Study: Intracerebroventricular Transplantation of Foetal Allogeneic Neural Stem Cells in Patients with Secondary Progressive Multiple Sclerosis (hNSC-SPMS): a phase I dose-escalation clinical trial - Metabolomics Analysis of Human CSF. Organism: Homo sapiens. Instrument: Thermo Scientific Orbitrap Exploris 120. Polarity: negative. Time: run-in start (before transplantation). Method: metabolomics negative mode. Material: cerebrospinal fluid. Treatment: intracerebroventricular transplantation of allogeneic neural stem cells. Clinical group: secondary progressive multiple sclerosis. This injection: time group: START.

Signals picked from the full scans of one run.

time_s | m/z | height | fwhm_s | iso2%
3 | 93.0207 | 7.4e4 | 1 | -
5 | 93.0207 | 8.7e4 | 3 | -
6 | 115.0513 | 1.1e5 | 7 | -
7 | 126.9051 | 8.6e4 | 7 | -
8 | 86.0248 | 1.1e5 | 18 | -
10 | 93.0207 | 9.5e4 | 2 | -
13 | 87.0088 | 9.6e4 | 3 | -
13 | 93.0207 | 9.0e4 | 2 | -
15 | 87.0088 | 1.0e5 | 4 | -
16 | 93.0207 | 9.8e4 | 2 | -
17 | 116.9725 | 1.3e5 | 7 | -
18 | 93.0207 | 1.1e5 | 2 | -
19 | 116.9725 | 1.3e5 | 4 | -
20 | 87.0088 | 1.1e5 | 3 | -
20 | 126.9051 | 9.5e4 | 16 | -
20 | 93.0207 | 1.0e5 | 2 | -
22 | 93.0207 | 1.1e5 | 4 | -
23 | 117.9287 | 1.9e5 | 13 | -
25 | 115.0401 | 9.2e4 | 2 | -
25 | 93.0207 | 1.0e5 | 2 | -
26 | 116.9725 | 1.4e5 | 5 | -
27 | 93.0207 | 1.0e5 | 1 | -
28 | 116.9725 | 1.2e5 | 2 | -
28 | 86.0248 | 1.0e5 | 3 | -
29 | 116.9725 | 1.3e5 | 4 | -
31 | 126.9051 | 9.2e4 | 8 | -
32 | 325.0654 | 2.8e5 | 2 | -
32 | 216.8538 | 1.2e5 | 1 | -
33 | 403.0087 | 3.0e5 | 2 | -
33 | 115.0513 | 1.2e5 | 27 | -
33 | 627.2074 | 8.7e4 | 3 | -
33 | 244.9395 | 5.0e5 | 1 | -
33 | 200.9496 | 3.2e5 | 1 | -
33 | 329.9405 | 1.1e5 | 3 | -
33 | 423.0330 | 8.3e4 | 3 | -
33 | 245.9396 | 7.2e4 | 1 | -
33 | 101.0244 | 8.1e5 | 3 | -
33 | 98.9559 | 4.7e5 | 1 | -
33 | 521.6428 | 8.8e4 | 4 | -
33 | 167.0377 | 6.6e4 | 7 | -
33 | 285.0729 | 1.4e6 | 5 | -
33 | 260.0776 | 2.3e5 | 5 | -
33 | 215.5594 | 1.6e5 | 4 | -
33 | 103.0037 | 7.8e4 | 3 | -
33 | 182.9603 | 7.3e4 | 2 | -
33 | 289.9479 | 7.2e4 | 3 | -
34 | 290.9450 | 9.1e5 | 3 | -
34 | 87.0085 | 4.7e5 | 1 | -
34 | 353.8989 | 2.0e5 | 2 | -
34 | 185.9550 | 1.7e5 | 2 | -
34 | 256.9396 | 1.6e5 | 3 | -
34 | 302.0518 | 1.4e5 | 5 | -
34 | 115.0401 | 1.4e5 | 10 | -
34 | 118.9421 | 1.2e5 | 2 | -
34 | 432.1260 | 9.2e4 | 3 | -
34 | 320.0624 | 8.4e4 | 3 | -
34 | 72.0091 | 8.2e4 | 18 | -
34 | 197.8854 | 7.6e4 | 2 | -
34 | 436.0484 | 7.6e4 | 4 | -
34 | 421.0560 | 7.4e4 | 4 | -
34 | 124.0404 | 7.2e4 | 6 | -
34 | 184.9548 | 1.4e6 | 2 | 4
34 | 310.9691 | 7.0e5 | 3 | -
34 | 293.9428 | 3.3e5 | 3 | -
34 | 259.8395 | 1.5e5 | 2 | -
34 | 244.9979 | 1.0e5 | 3 | -
34 | 241.8937 | 8.8e4 | 2 | -
34 | 291.9447 | 8.6e4 | 2 | -
34 | 271.0572 | 8.3e4 | 4 | -
34 | 495.8841 | 8.0e4 | 2 | -
34 | 401.0508 | 1.0e6 | 3 | 4
34 | 98.9559 | 8.0e5 | 1 | -
34 | 196.8853 | 6.6e5 | 2 | -
34 | 203.9474 | 6.5e5 | 3 | 8
34 | 420.9937 | 2.9e5 | 4 | -
34 | 443.8719 | 2.0e5 | 2 | -
34 | 286.0762 | 1.6e5 | 5 | -
34 | 93.0207 | 1.6e5 | 11 | -
34 | 220.9218 | 1.5e5 | 2 | -
34 | 247.4381 | 1.4e5 | 2 | -
34 | 276.8422 | 1.3e5 | 2 | -
34 | 250.9324 | 1.3e5 | 2 | -
34 | 367.8865 | 8.3e4 | 3 | -
34 | 242.0670 | 7.9e4 | 5 | -
34 | 178.9632 | 7.8e4 | 2 | -
34 | 161.0218 | 7.5e4 | 2 | -
34 | 461.1460 | 7.2e4 | 3 | -
34 | 88.9543 | 6.7e4 | 2 | -
34 | 272.9344 | 6.6e4 | 2 | -
34 | 160.9553 | 6.5e4 | 2 | -
34 | 292.9450 | 4.9e5 | 2 | 34
34 | 273.0103 | 4.9e5 | 3 | 25
34 | 442.8742 | 4.7e5 | 2 | -
34 | 247.9372 | 4.6e5 | 2 | -
34 | 213.0017 | 4.5e5 | 3 | -
34 | 345.9045 | 4.2e5 | 2 | -
34 | 85.0295 | 4.2e5 | 3 | -
34 | 439.9636 | 3.6e5 | 2 | -
34 | 326.9342 | 3.5e5 | 4 | -
34 | 274.9722 | 2.1e5 | 3 | -
34 | 366.8886 | 1.9e5 | 3 | -
34 | 460.9484 | 1.4e5 | 3 | -
34 | 312.9535 | 1.3e5 | 2 | -
34 | 348.8997 | 1.2e5 | 2 | -
34 | 496.8816 | 1.2e5 | 2 | -
34 | 551.0304 | 1.2e5 | 3 | -
34 | 158.9598 | 1.1e5 | 3 | -
34 | 140.9649 | 1.1e5 | 2 | -
34 | 279.9371 | 1.1e5 | 2 | -
34 | 160.9391 | 1.0e5 | 2 | -
34 | 349.8124 | 9.9e4 | 3 | -
34 | 592.8533 | 8.8e4 | 2 | -
34 | 206.9427 | 8.4e4 | 3 | -
34 | 218.9052 | 8.3e4 | 2 | -
34 | 299.0935 | 8.2e4 | 2 | -
34 | 400.8265 | 7.0e4 | 1 | -
35 | 344.9067 | 1.3e6 | 2 | 42
35 | 438.9665 | 9.7e5 | 2 | -
35 | 435.0450 | 5.1e5 | 5 | -
35 | 536.9339 | 3.6e5 | 2 | 44
35 | 440.9614 | 3.5e5 | 2 | -
35 | 405.0287 | 2.7e5 | 3 | -
35 | 328.9426 | 2.4e5 | 3 | -
35 | 240.8958 | 2.4e5 | 2 | -
35 | 168.9993 | 2.3e5 | 3 | -
35 | 425.0030 | 1.8e5 | 3 | -
35 | 254.9493 | 1.8e5 | 2 | -
35 | 116.9492 | 1.6e5 | 3 | -
35 | 447.9588 | 1.5e5 | 3 | -
35 | 518.9609 | 1.3e5 | 3 | -
35 | 242.8913 | 1.2e5 | 2 | -
35 | 330.9380 | 1.1e5 | 2 | -
35 | 178.9508 | 1.0e5 | 2 | -
35 | 175.9526 | 7.0e4 | 3 | -
35 | 195.9267 | 6.7e4 | 2 | -
35 | 406.9923 | 4.6e5 | 3 | -
35 | 310.9532 | 2.1e5 | 3 | -
35 | 98.9643 | 1.7e5 | 4 | -
35 | 68.0142 | 1.6e5 | 7 | -
35 | 86.0248 | 1.0e5 | 6 | -
35 | 101.0608 | 9.2e4 | 17 | -
35 | 494.8860 | 8.8e4 | 2 | -
35 | 476.9131 | 7.4e4 | 2 | -
35 | 216.9094 | 7.2e5 | 4 | -
35 | 444.8696 | 2.6e5 | 2 | -
35 | 424.9017 | 2.1e5 | 2 | -
35 | 350.8101 | 1.2e5 | 2 | -
35 | 464.8563 | 1.1e5 | 2 | -
35 | 502.9832 | 8.4e4 | 2 | -
35 | 314.8644 | 7.9e4 | 2 | -
35 | 196.9232 | 4.8e5 | 3 | -
35 | 348.8145 | 2.5e5 | 2 | -
35 | 289.9909 | 2.0e5 | 4 | -
35 | 287.8218 | 1.2e5 | 2 | -
35 | 168.9132 | 1.2e5 | 1 | -
35 | 558.9158 | 1.1e5 | 2 | -
35 | 630.9935 | 1.0e5 | 2 | -
35 | 368.8842 | 8.5e4 | 3 | -
35 | 336.8589 | 7.9e4 | 3 | -
36 | 254.9816 | 7.2e5 | 4 | -
36 | 135.8948 | 5.5e5 | 2 | -
36 | 237.0074 | 5.4e5 | 5 | -
36 | 248.9784 | 3.7e5 | 2 | -
36 | 97.9595 | 2.2e5 | 4 | -
36 | 189.8544 | 2.0e5 | 1 | -
36 | 266.9016 | 1.4e5 | 2 | -
36 | 180.9025 | 1.4e5 | 2 | -
36 | 220.9158 | 1.1e5 | 1 | -
36 | 140.9665 | 1.0e5 | 2 | -
36 | 112.9373 | 9.0e4 | 1 | -
36 | 136.8917 | 1.5e6 | 2 | -
36 | 283.9141 | 1.2e6 | 3 | -
36 | 264.9434 | 7.5e5 | 2 | -
36 | 188.8564 | 7.2e5 | 2 | -
36 | 286.9088 | 5.1e5 | 3 | -
36 | 132.9002 | 2.6e5 | 2 | -
36 | 180.9005 | 2.3e5 | 3 | -
36 | 266.9404 | 2.1e5 | 3 | -
36 | 330.8419 | 1.8e5 | 4 | -
36 | 121.0157 | 8.1e4 | 2 | -
36 | 85.0294 | 1.1e6 | 3 | -
36 | 112.0121 | 1.1e6 | 3 | -
36 | 178.9051 | 5.7e5 | 4 | -
36 | 285.9111 | 5.3e5 | 3 | -
36 | 154.9188 | 4.7e5 | 3 | -
36 | 264.9056 | 3.2e5 | 3 | -
36 | 88.9880 | 2.8e5 | 3 | -
36 | 217.0162 | 2.0e5 | 3 | -
36 | 170.8837 | 1.6e5 | 2 | -
36 | 243.9311 | 1.3e5 | 1 | -
36 | 91.0289 | 1.2e5 | 2 | -
36 | 189.0041 | 1.1e5 | 2 | -
36 | 174.0409 | 9.9e4 | 2 | -
37 | 206.8605 | 4.8e5 | 2 | -
37 | 179.9030 | 4.2e5 | 3 | -
37 | 132.9368 | 4.1e5 | 2 | -
37 | 209.0302 | 2.9e5 | 3 | -
37 | 128.0354 | 2.1e5 | 3 | -
37 | 78.9591 | 1.9e5 | 3 | -
37 | 137.8918 | 1.9e5 | 2 | -
